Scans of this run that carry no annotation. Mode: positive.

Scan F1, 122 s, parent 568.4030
184.073 19
492.345 6
510.355 100
548.311 7
548.368 27
568.407 9

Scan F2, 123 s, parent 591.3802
263.127 3
397.198 2
411.176 2
510.355 13
531.273 16
575.420 2
576.329 24
576.416 35
591.386 100

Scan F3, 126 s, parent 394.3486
89.061 12
133.086 23
151.095 5
177.110 4
195.122 100
335.294 47
352.322 77
377.325 50
394.351 25

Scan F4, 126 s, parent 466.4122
89.061 1
133.086 4
151.078 1
177.111 3
195.122 26
239.150 23
255.231 6
299.268 1
311.174 2
335.290 6
352.321 10
377.328 23
394.353 14
394.384 1
431.075 1
431.347 4
449.351 2
449.374 2
466.409 100

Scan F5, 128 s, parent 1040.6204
510.355 100
760.577 18
1040.621 18

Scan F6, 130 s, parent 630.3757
100.112 4
119.085 9
184.072 13
435.158 8
511.202 11
511.357 9
518.365 9
531.275 23
536.273 6
536.370 100
630.376 91

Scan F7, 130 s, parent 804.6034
133.085 3
177.111 2
221.138 1
327.200 1
371.217 1
531.271 2
536.370 4
546.361 1
591.358 11
630.378 12
787.580 1
804.602 100

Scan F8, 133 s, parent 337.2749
59.061 3
81.070 21
332.220 10
337.279 100

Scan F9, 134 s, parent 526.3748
184.073 47
185.076 19
186.077 14
399.308 49
508.364 4
509.185 5
526.377 100

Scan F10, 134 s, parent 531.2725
119.085 71
133.064 13
184.073 27
185.077 11
186.077 7
263.128 6
307.116 4
342.306 4
397.202 6
399.310 9
411.180 5
472.303 10
508.367 3
509.187 5
526.375 66
531.273 100

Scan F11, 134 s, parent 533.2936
119.085 26
120.090 11
133.065 9
237.161 5
263.126 6
342.310 10
397.200 6
411.177 4
472.302 12
473.260 7
474.268 20
508.382 8
509.176 9
526.375 21
531.274 100
531.318 7
531.378 55

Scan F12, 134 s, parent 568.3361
488.283 10
503.253 29
547.355 18
562.326 100

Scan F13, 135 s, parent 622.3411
503.251 5
562.324 21
568.336 5
569.228 100
622.339 47

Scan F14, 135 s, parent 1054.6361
184.073 8
503.305 8
524.371 100
672.523 8
716.550 45
1054.635 19

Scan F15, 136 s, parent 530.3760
184.073 7
274.274 5
341.305 15
347.312 4
471.305 30
504.344 4
522.356 29
523.360 3
530.378 100

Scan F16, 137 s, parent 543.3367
240.099 8
341.304 22
347.313 6
471.304 29
522.352 5
530.378 100

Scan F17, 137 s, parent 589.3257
59.062 13
146.981 7
341.305 29
487.278 49
546.352 62
589.325 100

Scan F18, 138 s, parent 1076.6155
487.277 6
546.352 100
633.453 67
1076.619 28

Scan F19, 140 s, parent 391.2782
59.062 7
149.022 100
151.096 33
167.032 15
279.158 10
333.299 37
350.327 21
391.283 24

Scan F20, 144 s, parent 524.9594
86.098 5
104.108 20
125.000 8
184.073 100
185.076 19
341.304 5
342.308 4
506.359 22
507.363 37

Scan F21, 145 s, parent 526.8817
86.097 4
104.107 17
105.110 7
124.999 9
184.073 100
185.076 40
186.077 28
507.363 8
508.365 29
509.369 14
525.373 10

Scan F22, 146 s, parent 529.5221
184.072 39
185.076 18
186.078 12
508.365 20
526.375 100

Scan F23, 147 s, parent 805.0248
104.107 7
506.358 6
524.370 3
543.345 9
543.847 4
545.345 2
545.401 41
805.026 100

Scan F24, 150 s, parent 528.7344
184.073 14
185.076 6
186.076 13
187.081 5
283.174 48
479.392 15
496.338 19
496.419 100
510.373 10

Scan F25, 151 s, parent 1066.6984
513.808 3
543.344 57
543.846 25
805.025 3
982.573 3
1047.736 3
1066.710 100

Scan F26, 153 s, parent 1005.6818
503.253 4
524.371 100
562.324 22
1005.686 37

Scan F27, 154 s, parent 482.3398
310.309 7
341.304 100
421.268 7
464.311 30

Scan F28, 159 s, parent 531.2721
119.085 62
133.064 11
195.122 19
235.146 3
263.127 7
307.116 4
391.341 14
397.199 8
408.367 7
411.180 7
531.273 100

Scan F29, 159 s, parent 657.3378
528.190 4
531.272 7
581.242 6
582.245 5
583.247 10
584.251 25
637.304 18
638.306 14
639.310 10
640.313 100
657.338 20

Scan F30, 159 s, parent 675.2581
526.181 4
527.189 7
528.189 11
581.239 11
582.245 10
583.245 16
584.249 47
637.303 18
638.305 15
639.316 8
640.313 95
657.334 13
659.287 27
660.290 23
661.288 5
675.258 100

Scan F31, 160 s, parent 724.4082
88.113 21
581.242 1
637.304 3
682.363 1
695.357 17
724.409 100

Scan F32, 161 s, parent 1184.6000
397.200 5
531.274 100
548.300 10
637.304 8
738.422 7
1184.598 42

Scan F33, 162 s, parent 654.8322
337.024 8
393.086 8
469.117 5
525.180 24
526.183 12
581.241 77
582.245 43
637.303 89
638.306 100

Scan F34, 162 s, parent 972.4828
581.242 15
637.303 100
638.310 24
654.331 28
655.335 7
972.482 13

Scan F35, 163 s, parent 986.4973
581.241 19
637.304 100
638.307 21
654.330 14
682.362 63
683.365 13
972.481 5
972.983 7

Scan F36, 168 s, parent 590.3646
59.062 100
60.065 9
119.085 26
133.064 7
263.126 9
307.116 4
369.297 25
397.201 12
411.178 6
531.273 96
588.448 5

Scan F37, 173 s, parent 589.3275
59.062 40
119.085 3
263.126 7
397.199 8
411.179 4
531.271 73
576.329 29
589.324 100

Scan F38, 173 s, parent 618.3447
88.112 23
531.273 33
576.329 10
589.323 100

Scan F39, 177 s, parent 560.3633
104.106 2
149.022 22
167.032 4
279.160 2
355.322 4
391.284 11
501.293 41
560.370 100

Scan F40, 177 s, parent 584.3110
159.080 31
175.015 8
231.078 7
253.118 4
483.192 14
501.293 19
539.254 100
560.368 40
584.312 99

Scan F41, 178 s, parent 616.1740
159.080 2
231.080 1
483.195 3
498.148 2
501.297 1
539.256 15
557.161 14
560.368 2
584.208 1
584.313 15
584.450 1
616.174 100

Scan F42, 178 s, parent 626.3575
88.113 16
539.253 6
557.160 21
616.175 100
626.360 77

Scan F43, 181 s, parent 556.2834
159.080 22
175.015 7
223.063 6
225.058 6
231.077 7
301.058 5
355.070 5
356.071 5
357.065 16
371.100 8
371.224 6
372.100 8
373.099 26
483.192 11
539.255 100
539.388 40

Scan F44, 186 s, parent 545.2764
165.028 5
183.040 20
229.001 41
379.106 12
383.330 8
397.196 7
435.168 100
545.279 46

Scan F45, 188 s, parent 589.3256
59.062 53
263.127 7
307.118 4
397.196 9
411.184 7
531.274 82
553.257 18
576.332 24
589.327 100

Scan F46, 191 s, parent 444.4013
311.293 13
328.224 4
341.237 5
342.239 13
346.233 5
359.248 4
360.250 11
367.282 100
384.250 5
444.404 19

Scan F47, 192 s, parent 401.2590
149.023 100
167.033 15
279.157 7
350.304 8
391.287 24
391.308 4

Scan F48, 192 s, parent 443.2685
301.147 7
309.207 6
323.229 13
327.217 31
341.235 85
345.230 34
355.249 5
359.245 75
377.268 5
383.247 16
383.286 6
401.253 16
401.292 7
413.266 100
443.266 61

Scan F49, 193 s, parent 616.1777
203.142 4
219.174 100
557.160 4
580.372 5
597.399 35
616.173 31

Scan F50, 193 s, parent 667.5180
219.173 22
309.207 4
327.219 14
341.233 14
345.229 13
359.247 10
383.248 6
557.160 21
580.378 5
597.401 38
607.499 18
616.175 89
616.343 19
616.453 4
667.516 100

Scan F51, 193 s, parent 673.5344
327.219 15
329.242 100
341.236 16
345.229 17
359.247 15
367.282 17
383.248 6
389.259 4
557.161 7
597.397 15
607.495 11
614.183 4
616.174 32
616.346 5
667.517 77
673.534 47

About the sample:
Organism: Mus musculus
Run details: time: 10 months; material: plasma; treatment: maternal control diet plus BPA
Title: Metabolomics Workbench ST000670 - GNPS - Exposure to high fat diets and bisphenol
